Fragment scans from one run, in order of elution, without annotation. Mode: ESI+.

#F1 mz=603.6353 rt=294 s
strong (>30%): 110.0730 120.0797 125.0597 129.1042 177.0532 186.1243 207.0655 214.1183 327.2003
medium (5-30%): 84.0807 105.0570 130.0852 141.1000 145.0275 145.0594 147.0482 157.0963 169.0975 185.0910 217.1104 220.1026 230.1140 233.1702 245.1277 249.1122 264.1587 369.1172 547.2943

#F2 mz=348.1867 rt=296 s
strong (>30%): 123.0443 222.1128
medium (5-30%): 124.0474 165.0545 223.1158 293.1861
weak (<5%): 112.1125 129.1381 137.0594 294.1887

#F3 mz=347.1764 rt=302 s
strong (>30%): 123.0435 135.0429 145.0266 163.0380 222.1110 293.1848
medium (5-30%): 112.1115 117.0328 124.0456 129.1364 146.0297 164.0393 165.0539 186.1673 223.1147 294.1863
weak (<5%): 89.0380 100.0739 110.0727 119.0499 120.0792 136.0771 166.0559 185.1649 220.0945 221.1272 224.1162 232.1691

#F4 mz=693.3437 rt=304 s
strong (>30%): 222.1114 293.1841 531.3125 693.3421
medium (5-30%): 163.0378 220.0948 223.1133 294.1871 513.3023 532.3163
weak (<5%): 123.0431 129.1017 165.0522 221.1249 224.1186 271.0574 291.1703 295.1898 401.1712 455.2145 457.2320 458.2289 472.2461 493.7692 511.2887 514.3028 529.2950 691.3284

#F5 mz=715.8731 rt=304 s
strong (>30%): 86.0948 129.1022 157.1308 172.0711 183.1475 185.1264 228.1286 243.1069 356.1913 677.3649 707.3716
medium (5-30%): 87.0597 120.0781 130.0702 158.1375 186.0827 189.0944 226.0821 271.0625 271.1339 293.1799 303.0479 314.1419 427.2243 454.2225 490.2696 618.3178 623.8131

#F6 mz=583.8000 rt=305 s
strong (>30%): 222.1107 583.7999
medium (5-30%): 123.0435 129.1009 165.0531 221.1035 223.1124 236.1271 293.1826 347.1759 382.7121 457.7264 458.2284 472.2375
weak (<5%): 86.0976 112.1119 136.0745 221.1246 294.1898 310.2095 383.2119 441.1982 457.2257 465.2293 492.7678 493.2694 502.2775 575.2819

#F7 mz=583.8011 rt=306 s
strong (>30%): 222.1114 583.8005
medium (5-30%): 123.0440 129.1003 165.0534 221.1279 223.1145 236.1277 293.1845 347.1740 382.7119 457.7282 458.2269
weak (<5%): 110.0743 163.0398 253.1543 294.1858 310.2104 347.6797 383.2119 441.1996 457.2246 464.7347 472.2417 501.7769 502.2761 531.3049 543.3143

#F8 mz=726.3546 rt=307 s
strong (>30%): 129.1001 130.0487 147.0743 185.1620 334.1867 376.7308 448.2416 502.2893 570.3149
medium (5-30%): 86.0959 120.0795 187.1056 207.1097 213.1566 215.0996 276.1665 320.1908 326.1677 334.6894 341.1392 358.1681 377.2314 448.7425 491.2542 571.3188 590.3210 649.3558 683.3271

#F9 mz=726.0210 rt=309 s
strong (>30%): 129.1001 130.0489 147.0733 185.1623 187.1021 326.1657 376.7336 570.3197 571.3175 622.0164
medium (5-30%): 183.1158 200.1391 207.1121 211.1375 213.1535 235.1321 246.1459 253.1392 276.1656 313.1533 320.1898 325.6741 334.1876 448.7404 449.2489 502.2869 590.3177 649.3586

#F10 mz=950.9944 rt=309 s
strong (>30%): 177.0519 301.0650 470.2193 950.9909
medium (5-30%): 147.0407 147.1095 160.0949 178.0512 197.0902 215.1007 256.1228 268.1277 271.0563 286.1370 331.0758 339.1021 369.1739 387.1812 452.2078 468.1821 471.2276 485.1623 493.1300 583.3042 601.3083 688.3568 785.2109 917.2486

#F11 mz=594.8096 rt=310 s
strong (>30%): 86.0958 102.0574 112.0761 120.0805 121.0831 129.1018 136.0751 175.0379 177.0533 177.1162 226.1138 252.1051 264.1382 307.0939 325.1035 351.0821 358.1858 376.1925 420.7343 425.2136 434.2227 450.2623 486.2525 486.7577 539.2534 559.3163
medium (5-30%): 130.0524 310.2168

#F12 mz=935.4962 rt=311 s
strong (>30%): 177.0562 215.1017 286.1379 357.1753 440.2126 553.2953 935.4957
medium (5-30%): 130.1003 147.0464 197.0908 244.1244 249.1163 268.1267 269.1294 287.1428 293.1010 301.0637 302.1610 317.0648 441.2125 458.2261 459.2161 472.1064 479.1143 525.3031 651.3536 658.3277 792.9231

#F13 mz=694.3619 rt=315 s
strong (>30%): 222.1139 694.3611
medium (5-30%): 165.0564 223.1169 293.1872 457.7327 458.2367 493.2710 493.7723
weak (<5%): 123.0446 221.1281 224.1196 292.1791 294.1910 325.1426 457.2352 458.7371 474.2616 494.2772 531.3203 603.3284 603.8331 612.3358 612.8372 685.8473 692.3457

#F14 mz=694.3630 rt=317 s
strong (>30%): 222.1143 694.3614
medium (5-30%): 223.1178 293.1879 457.7337 458.2336 493.2723
weak (<5%): 112.1137 123.0447 165.0554 221.1295 236.1279 294.1928 457.2365 493.7728 531.3197 532.3192 575.2935 603.3345 612.3380 612.8389 685.8524 692.3429

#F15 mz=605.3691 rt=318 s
strong (>30%): 120.0814 129.1021 157.0956 183.1478 211.1451 227.1099 271.1411 303.0493 470.3033 503.2921
medium (5-30%): 86.0938 136.0781 147.0786 158.1002 159.0919 183.1162 195.0818 199.1798 201.1242 202.1157 222.1089 240.1311 254.1158 272.1363 291.1367 308.1615 324.2246 340.1974

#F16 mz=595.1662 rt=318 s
strong (>30%): 129.1027 136.0762 199.1063 227.1031 287.0555
medium (5-30%): 127.0839 130.0984 147.1134 159.1051 175.0711 183.1130 183.1485 198.1330 200.1136 201.1223 209.0561 227.0728 235.1452 243.1702 245.1283 270.1053 280.1640 287.0934 288.0557 326.1711 350.2195 489.2319 512.2964

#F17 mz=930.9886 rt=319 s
strong (>30%): 616.3275 930.9864
medium (5-30%): 120.0795 184.1066 199.1049 212.1033 217.1318 219.1342 245.1273 281.1259 299.1358 370.2061 380.1966 398.2041 467.2286 485.2358 544.2406 562.2504 617.3320 772.3936 772.8868 812.9210 821.9274 822.4279 822.9248 865.4432 865.9464 928.4846

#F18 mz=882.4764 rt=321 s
strong (>30%): 882.4760
weak (<5%): 110.0704 120.0797 129.1020 130.0617 134.0458 135.1143 136.0736 159.0896 181.1037 183.1482 186.1207 197.1238 209.1025 211.1662 259.1037 310.2316 372.1736 472.1955 484.2326 504.2688 540.2875 561.2744 585.2787 762.3949 828.9045 829.4012 880.4430

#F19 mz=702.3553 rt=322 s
strong (>30%): 129.1010 147.0751 183.1480 230.0758 326.1681 327.1270 587.8231
medium (5-30%): 130.0475 143.0439 148.0757 185.0548 195.0402 201.1216 202.0807 211.1421 213.0492 229.1147 231.0772 246.1420 276.1689 299.1341 327.1685 356.2249 491.2570 502.2925 555.2342 588.3248 649.3608

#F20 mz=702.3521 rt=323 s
strong (>30%): 120.0780 129.1001 130.0483 147.0734 183.1475 185.0509 187.1403 230.0735 326.1663 327.1697 344.1541
medium (5-30%): 84.0795 202.0829 211.1401 228.1294 229.1160 233.1234 245.1821 276.1668 277.1657 298.1362 299.1288 310.1031 327.1226 423.1761 587.8194 588.3189 633.3636

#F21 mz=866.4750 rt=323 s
strong (>30%): 866.4765
weak (<5%): 864.4393

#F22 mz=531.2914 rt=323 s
strong (>30%): 86.0948 104.0514 129.0999 136.0724 173.1253 183.1114
medium (5-30%): 84.0799 120.0791 127.0816 130.0459 145.0974 157.1319 183.1448 197.1608 199.1021 202.0748 203.1154 210.0570 216.1334 217.0752 222.1121 243.1307 258.0553 259.0880 330.1711 390.1954 501.2694 529.2457

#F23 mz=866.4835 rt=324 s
strong (>30%): 866.4829
weak (<5%): 97.0273 126.0541 129.0993 137.0834 145.0484 146.0509 163.0591 165.0859 169.1015 185.1205 187.1423 199.1632 202.1244 229.1512 243.1389 281.1616 307.1266 309.1404 311.2100 323.1287 356.1756 401.1378 791.0818 818.8983 847.4191 863.9566 864.4550

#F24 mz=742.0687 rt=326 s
strong (>30%): 472.2875
medium (5-30%): 129.1019 169.1336 183.1491 185.0933 197.1275 211.1433 254.1611 282.1097 300.1191 371.1554 425.2381 454.1923 472.2020 473.2895 474.2952 704.0369 704.3730 742.0657
weak (<5%): 157.0965 186.1237 203.0657 229.1162 237.1357 274.1041 413.1991 585.2861 704.7026

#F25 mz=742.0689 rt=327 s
strong (>30%): 472.2878
medium (5-30%): 86.0964 129.1027 157.0975 159.0743 169.1319 183.1496 186.1220 197.1283 199.1084 201.1224 211.1470 233.1472 237.1349 274.1015 282.1059 300.1180 301.1243 328.1822 357.1359 371.1552 413.2038 425.2387 454.1947 472.2019 473.2905 585.2919 742.0676

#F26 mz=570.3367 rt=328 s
strong (>30%): 129.1012 185.1650 187.1068 231.1678 297.1229 326.1712
medium (5-30%): 86.0961 132.1010 183.1490 186.1690 198.1248 213.1575 215.1026 240.1332 244.0934 323.1390 327.1696 354.1801 355.1623 372.1902 383.7437 385.2073 440.2158 452.2905 455.2568 455.7520 470.2968 556.3348

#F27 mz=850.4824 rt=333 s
strong (>30%): 850.4820
weak (<5%): 84.0814 95.0469 110.0699 120.0805 129.1002 138.0552 143.0902 157.1080 159.0870 171.1064 173.1255 183.1020 187.1098 201.1179 215.0950 246.1074 261.1515 263.1466 276.1280 336.2526 340.1285 365.1978 435.1475 563.2139 732.3221 734.3347 846.9389

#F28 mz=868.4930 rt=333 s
strong (>30%): 866.4753 868.4913
weak (<5%): 130.0598 136.0743 159.0905 186.0871 209.0928 221.1049 864.4586 865.4675 866.6909 866.8830

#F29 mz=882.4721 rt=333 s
strong (>30%): 882.4719
medium (5-30%): 114.0927 129.0516 129.1025 157.0974 185.0878 186.1185 214.1227 226.1116 226.1549 230.1091 253.1917 271.2029 429.2909 435.1537 792.0887 878.4411 879.4445 880.4377
weak (<5%): 91.0349 111.0407 147.0641 163.0589 197.1255 199.0731 233.1429 293.1174 317.1415

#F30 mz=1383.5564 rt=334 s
strong (>30%): 221.1015 249.0967 435.1600 436.1619 1383.5575
medium (5-30%): 110.0694 130.0661 222.1036 250.0992 320.1332 435.2164 437.1627 1037.9196 1325.2036 1358.5404 1358.8751 1359.2197 1377.2275 1377.5533 1377.8806 1377.9547 1378.2306
weak (<5%): 261.1202 292.1409 617.3043 645.2936 1359.5419 1378.8859

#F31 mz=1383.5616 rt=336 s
strong (>30%): 221.1027 249.0977 435.1621 436.1718 1383.5642
medium (5-30%): 183.1454 251.1093 292.1426 318.1394 320.1338 331.0126 389.2209 417.2357 435.2148 459.7587 461.0898 532.2125 1037.6917 1102.4952 1181.1484 1266.1510 1295.1963 1358.2135 1359.2292 1371.9282 1377.8951 1378.2102 1378.2533

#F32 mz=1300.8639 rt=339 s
strong (>30%): 187.0727 284.1221 435.2196 1238.8357 1295.1782 1300.8605
medium (5-30%): 120.0786 127.0379 129.1004 183.1480 204.0869 211.1414 213.0816 261.1189 280.1668 318.2288 417.2147 545.6398 1104.1149 1238.5049 1238.6383 1240.1573 1274.8400 1276.2048 1283.9575 1294.8429 1295.5089 1296.5249

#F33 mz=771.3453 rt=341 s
strong (>30%): 159.0911 170.0580 171.0908 187.0842 204.1134 209.0903 215.0805 314.1483 316.1646 360.1554 361.1568 395.1711
medium (5-30%): 145.0739 160.0923 169.0749 181.0941 188.0710 208.1139 216.0867 217.0962 287.1404 315.1516 317.1732 342.1442 359.1691 396.1764 567.2504 771.3461

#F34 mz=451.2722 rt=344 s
strong (>30%): 414.3412 415.3439
medium (5-30%): 85.0306 129.0559 157.1029 253.1973 271.2090 396.3307
weak (<5%): 114.0925 121.1020 126.1296 127.0388 133.1014 145.0501 147.0674 147.1186 159.1188 171.1187 175.1131 254.2012 397.3308 416.3449

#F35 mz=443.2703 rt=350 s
strong (>30%): 398.3420
medium (5-30%): 399.3452
weak (<5%): 85.0293 129.0544 400.3475

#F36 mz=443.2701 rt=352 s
strong (>30%): 398.3417
medium (5-30%): 399.3461 400.3510
weak (<5%): 85.0352 86.9547 98.0949 110.0388 111.0402 116.0636 129.0556 151.0513 184.0709 380.3276 398.4453 401.9889

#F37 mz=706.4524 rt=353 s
strong (>30%): 706.4517
weak (<5%): 704.4343

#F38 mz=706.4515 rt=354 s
strong (>30%): 706.4519
weak (<5%): 545.2693 704.4355

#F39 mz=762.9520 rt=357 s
strong (>30%): 169.0982 173.1284 187.1444 245.1858 252.1343 270.1446 514.3232
medium (5-30%): 86.0971 141.1015 201.1222 215.1381 253.1358 316.1502 355.2345 365.2166 383.2285 412.2883 469.2024 496.3133 572.3019 600.2944 631.8557 632.3598 640.8601 641.3679 688.3999 688.8967 696.4418

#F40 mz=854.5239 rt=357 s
strong (>30%): 852.5092 854.5235

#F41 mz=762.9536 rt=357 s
strong (>30%): 86.0954 169.0984 173.1288 187.1451 245.1842 252.1350 270.1436 514.3237 631.8630
medium (5-30%): 129.1019 197.1274 201.1223 215.1372 233.1567 253.1363 301.2159 346.2354 355.2286 365.2213 383.2253 412.2899 469.2010 487.2177 515.3277 572.3087 640.8616 688.4008 688.9006

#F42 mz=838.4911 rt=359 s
strong (>30%): 838.4924
weak (<5%): 98.1062 103.0350 120.0808 129.1000 147.0580 163.0616 165.1073 183.1448 186.0896 266.1494 271.2061 295.1560 330.1751 365.2407 412.2189 415.1960 435.7518 619.3960 632.9040 655.3084 671.7335 688.9254 705.3383 778.4133 782.3865 816.3278 821.9559

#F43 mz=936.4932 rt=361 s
strong (>30%): 936.4935
medium (5-30%): 892.5024 893.5056
weak (<5%): 101.0745 110.0741 111.0463 129.1036 144.1047 145.0538 200.1319 226.1538 233.1702 314.1335 315.1634 404.1085 426.7196 518.3005 575.6647 658.3504 732.4289 733.4285 832.4783 878.9702 889.4327 892.6795 894.5078 895.5038 934.1825

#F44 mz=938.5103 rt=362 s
strong (>30%): 938.5101
medium (5-30%): 894.5207 936.4918
weak (<5%): 129.0538 189.0764 380.3297 398.3391 892.4990 893.5021 895.5224 896.5220

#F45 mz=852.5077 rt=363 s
strong (>30%): 852.5093
medium (5-30%): 850.4958
weak (<5%): 109.1022 110.0743 116.0721 129.1010 136.0749 137.1030 147.1184 157.0953 171.0985 173.1271 209.0937 212.0975 227.1767 233.1554 324.1362 358.2864 397.0376 415.2162 527.1111 547.2675 560.2778 577.3803 617.3292 739.4381 809.4183 849.1820

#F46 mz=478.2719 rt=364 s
strong (>30%): 398.3413
medium (5-30%): 111.0438 120.0811 129.0540 380.3294 399.3439 400.3480
weak (<5%): 85.0281 87.0090 98.0962 110.0694 130.0580 147.0659 189.0753 215.0569 246.1772 255.0466 381.3327 426.3357

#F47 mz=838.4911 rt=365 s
strong (>30%): 838.4905
weak (<5%): 84.0459 93.0733 97.0286 111.0418 121.0997 129.1025 133.1043 145.0503 159.0959 161.0974 163.0581 177.1771 184.0714 187.1102 189.0947 213.1574 233.1467 279.1652 293.1816 297.1812 305.0891 315.1956 325.1110 595.2143 648.6204 689.8528 713.0491

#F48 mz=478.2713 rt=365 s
strong (>30%): 398.3397
medium (5-30%): 85.0277 120.0817 129.0533 129.0995 215.0533 219.1469 245.1296 344.1978 380.3349 399.3436 400.3463
weak (<5%): 110.0675 111.0444 152.1491 201.1235 209.1360 217.1303 226.1182 233.0637 246.1780 247.1457 253.0910 272.0570 321.1421 361.1738 364.7193 440.3493

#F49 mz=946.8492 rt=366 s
strong (>30%): 129.1024 946.8475
medium (5-30%): 86.0981 111.1194 120.0991 136.0724 141.0653 184.0733 203.0837 245.1299 298.1727 425.2441 600.8666 644.3276 749.9124 750.4184 750.9079 758.2034 813.9547 826.9771 827.4753 836.4598 870.4741 891.9670 932.1732 940.8420 942.5251 943.5125

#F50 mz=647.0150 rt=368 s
strong (>30%): 120.0814 129.1017 166.0851 217.1330 245.1278 265.1550 369.2571 585.8115 586.3051
medium (5-30%): 112.0865 184.0741 197.1631 219.1463 225.1705 226.1157 235.1078 240.1369 247.1410 344.1983 470.3066 471.3234 568.3040 569.3783 577.2957 586.8056 636.8304 642.3455 645.3436

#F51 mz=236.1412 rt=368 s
strong (>30%): 136.0527 142.1228
medium (5-30%): 96.0248 124.1118 138.0475 143.1245 236.1395
weak (<5%): 50.9497 85.0674 94.0679 99.1073 99.9503 108.0930 123.1141 125.0955 125.1124 131.0596 137.0536 143.1754 147.0870 148.9763 151.8784 153.0199 154.0720 161.0802 219.0540

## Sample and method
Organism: Solanum tuberosum
Mass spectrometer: maXis Impact
Material: potato tuber
Treatment: Microwaved
Strain: Russet Burbank
Method: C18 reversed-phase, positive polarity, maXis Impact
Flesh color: White
Project: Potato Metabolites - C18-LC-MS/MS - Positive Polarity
